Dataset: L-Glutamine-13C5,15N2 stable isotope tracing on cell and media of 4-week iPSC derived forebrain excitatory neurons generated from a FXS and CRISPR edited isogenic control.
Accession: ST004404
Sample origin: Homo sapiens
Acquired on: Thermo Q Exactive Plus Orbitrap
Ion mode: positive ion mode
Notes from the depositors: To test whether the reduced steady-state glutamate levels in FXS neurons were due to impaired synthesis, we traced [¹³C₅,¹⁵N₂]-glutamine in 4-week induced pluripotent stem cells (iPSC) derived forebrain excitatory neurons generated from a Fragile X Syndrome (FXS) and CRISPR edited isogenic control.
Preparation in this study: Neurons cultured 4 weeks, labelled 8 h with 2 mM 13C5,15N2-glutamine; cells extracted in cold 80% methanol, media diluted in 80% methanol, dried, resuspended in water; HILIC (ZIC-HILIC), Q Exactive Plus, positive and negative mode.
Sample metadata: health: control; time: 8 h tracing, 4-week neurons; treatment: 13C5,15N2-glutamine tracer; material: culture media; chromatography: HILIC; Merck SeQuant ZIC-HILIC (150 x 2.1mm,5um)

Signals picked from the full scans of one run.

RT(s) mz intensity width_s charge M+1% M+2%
414 144.928 3.3e5 13 - - -
414 148.097 3.2e5 92 - - -
414 183.149 1.5e5 29 - - -
414 97.992 1.0e5 83 - - -
414 405.199 9.3e4 46 - - -
414 218.028 7.1e4 10 - - -
414 124.051 5.4e4 26 - - -
414 157.170 5.0e4 14 - - -
414 96.064 4.9e4 13 - - -
414 308.091 4.3e4 16 - - -
414 311.269 4.3e4 14 - - -
416 153.139 2.2e5 20 - - -
416 154.990 2.1e5 30 - - -
416 343.190 1.9e5 11 - - -
416 333.169 1.6e5 16 - - -
416 162.095 1.3e5 13 - - -
416 162.134 1.2e5 11 - - -
416 343.234 1.1e5 14 - - -
416 177.051 8.3e4 10 - - -
416 234.918 7.1e4 6 - - -
416 164.930 7.0e4 36 - - -
416 81.070 6.5e4 19 - - -
416 168.946 6.2e4 9 - - -
417 244.098 7.2e5 39 - - -
417 203.053 6.5e5 14 - - -
417 102.092 5.0e5 26 - - -
417 165.051 1.7e5 11 - - -
417 129.139 1.5e5 89 - - -
417 99.075 1.1e5 57 - - -
417 146.154 1.0e5 31 - - -
417 159.149 8.9e4 97 - - -
417 180.045 8.8e4 82 - - -
417 173.082 6.9e4 20 - - -
417 137.090 6.0e4 19 - - -
417 142.159 5.7e4 10 - - -
417 111.094 5.3e4 13 - - -
417 72.083 5.3e4 11 - - -
419 109.076 4.2e5 96 - - -
419 126.103 2.1e5 59 - - -
419 103.039 1.8e5 14 - - -
419 164.082 1.7e5 24 - - -
419 168.113 1.7e5 97 - - -
419 149.071 1.7e5 120 - - -
419 135.067 1.5e5 61 - - -
419 165.077 1.4e5 84 - - -
419 181.008 1.3e5 17 - - -
419 155.154 1.2e5 109 - - -
419 136.112 1.2e5 31 - - -
419 371.113 1.0e5 16 - - -
419 172.170 8.2e4 42 - - -
419 178.035 4.6e4 9 - - -
420 163.110 4.1e5 16 - - -
420 220.071 1.6e5 10 - - -
420 144.077 1.4e5 50 - - -
420 158.165 1.3e5 97 - - -
420 261.121 9.2e4 7 - - -
420 115.095 8.0e4 112 - - -
420 140.107 7.7e4 90 - - -
420 170.096 7.6e4 43 - - -
420 133.097 5.5e4 30 - - -
420 191.129 4.8e4 10 - - -
422 162.118 6.1e5 20 - - -
422 173.092 4.9e5 14 - - -
422 101.108 3.0e5 60 - - -
422 116.107 2.9e5 43 - - -
422 166.098 2.8e5 93 - - -
422 89.080 2.5e5 133 - - -
422 193.109 1.6e5 99 - - -
422 137.071 1.6e5 97 - - -
422 162.179 1.5e5 17 - - -
422 274.187 1.4e5 17 - - -
422 162.091 1.3e5 24 - - -
422 388.342 1.1e5 109 - - -
422 166.065 1.0e5 84 - - -
422 186.160 8.6e4 52 - - -
422 232.119 6.7e4 17 - - -
422 165.120 6.7e4 11 - - -
422 170.129 6.6e4 19 - - -
422 176.082 6.2e4 19 - - -
422 167.118 5.7e4 14 - - -
422 180.077 5.5e4 11 - - -
422 251.140 5.3e4 9 - - -
422 144.113 5.1e4 13 - - -
423 247.129 1.4e5 16 - - -
423 151.087 1.2e5 99 - - -
423 142.098 1.2e5 26 - - -
423 162.048 1.1e5 13 - - -
423 276.066 9.6e4 16 - - -
423 183.161 7.8e4 66 - - -
423 268.177 7.1e4 24 - - -
423 105.074 6.9e4 37 - - -
423 103.132 6.2e4 14 - - -
424 284.197 2.4e5 16 - - -
424 162.128 2.0e5 14 - - -
424 339.264 9.3e4 87 - - -
424 206.067 6.3e4 29 - - -
424 592.800 6.1e4 9 - - -
424 200.237 5.3e4 19 - - -
424 126.895 4.6e4 13 - - -
424 286.238 4.4e4 22 - - -
426 210.017 4.3e5 11 - - -
426 385.129 4.1e5 9 - - -
426 252.144 2.1e5 59 - - -
426 225.991 7.9e4 9 - - -
426 325.052 7.0e4 11 - - -
426 810.131 6.1e4 10 - - -
427 204.009 2.0e5 9 - - -
427 277.199 1.9e5 100 - - -
427 124.059 1.4e5 99 - - -
427 414.178 9.8e4 6 - - -
427 213.160 7.6e4 41 - - -
427 190.050 7.4e4 36 - - -
427 234.185 6.0e4 32 - - -
427 228.124 4.9e4 11 - - -
427 113.082 4.3e4 9 - - -
429 267.174 5.7e5 26 - - -
429 102.128 5.4e5 40 - - -
429 194.085 2.9e5 47 - - -
429 74.024 2.4e5 11 - - -
429 167.050 1.2e5 13 - - -
429 453.343 7.0e4 36 - - -
429 201.160 5.6e4 16 - - -
429 340.099 4.8e4 10 - - -
430 205.068 7.2e5 12 1 7 -
430 269.040 3.4e5 10 - - -
430 143.045 2.7e5 9 - - -
430 97.040 1.6e5 27 - - -
430 75.027 1.6e5 11 - - -
430 203.103 1.4e5 14 - - -
430 212.084 1.4e5 10 - - -
430 147.022 1.2e5 13 - - -
430 416.193 9.2e4 6 - - -
430 344.091 7.6e4 7 - - -
430 175.108 7.6e4 19 - - -
430 126.128 4.8e4 27 - - -
432 127.050 2.9e5 13 - - -
432 212.106 2.0e5 20 - - -
432 291.022 1.8e5 11 - - -
432 180.087 1.5e5 27 - - -
432 140.011 1.3e5 13 - - -
432 173.021 1.1e5 12 - - -
432 168.069 1.0e5 37 - - -
432 212.081 8.5e4 13 - - -
432 222.098 8.0e4 23 - - -
432 204.098 5.0e4 6 - - -
432 191.179 4.9e4 14 - - -
432 135.117 4.5e4 14 - - -
432 166.123 4.3e4 20 - - -
433 212.104 1.6e5 22 - - -
433 98.985 1.6e5 10 - - -
433 254.069 1.3e5 10 - - -
433 156.984 1.3e5 22 - - -
433 332.118 1.2e5 9 - - -
433 292.115 1.1e5 9 - - -
433 328.106 6.8e4 12 - - -
433 99.044 4.6e4 12 - - -
433 330.129 4.0e4 12 - - -
433 289.049 3.9e4 6 - - -
435 168.077 6.8e5 13 1 10 9
435 276.144 5.1e5 13 1 13 -
435 223.119 4.3e5 127 - - -
436 304.087 2.6e5 14 - - -
436 308.091 1.9e5 17 - - -
436 266.142 9.8e4 17 - - -
436 294.118 7.4e4 13 - - -
436 382.064 5.9e4 10 - - -
436 212.212 4.1e4 12 - - -
437 262.129 6.4e5 17 1 18 14
437 88.113 4.9e5 23 - - -
437 287.060 2.3e5 14 - - -
437 194.010 8.1e4 19 - - -
437 373.151 6.3e4 9 - - -
437 158.981 4.6e4 16 - - -
439 198.011 2.2e5 20 - - -
439 212.085 1.8e5 24 - - -
439 384.150 9.5e4 19 - - -
439 554.057 8.7e4 6 - - -
439 196.007 7.1e4 14 - - -
439 401.159 6.7e4 10 - - -
440 340.047 7.2e5 9 - - -
440 717.061 7.0e5 9 - - -
440 446.054 6.3e5 9 - - -
440 709.073 5.7e5 9 - - -
440 499.057 5.3e5 10 - - -
440 444.057 5.1e5 9 - - -
440 336.053 4.9e5 9 - - -
440 448.051 4.2e5 10 - - -
440 285.047 4.0e5 9 - - -
440 497.060 3.9e5 10 - - -
440 501.054 3.9e5 9 - - -
440 177.044 3.6e5 10 - - -
440 179.041 3.5e5 9 - - -
440 342.044 3.3e5 9 - - -
440 391.053 2.9e5 10 - - -
440 719.058 2.9e5 9 - - -
440 393.051 2.7e5 9 - - -
440 283.050 2.4e5 9 - - -
440 503.051 2.2e5 7 - - -
440 442.060 2.2e5 9 - - -
440 287.044 2.1e5 10 - - -
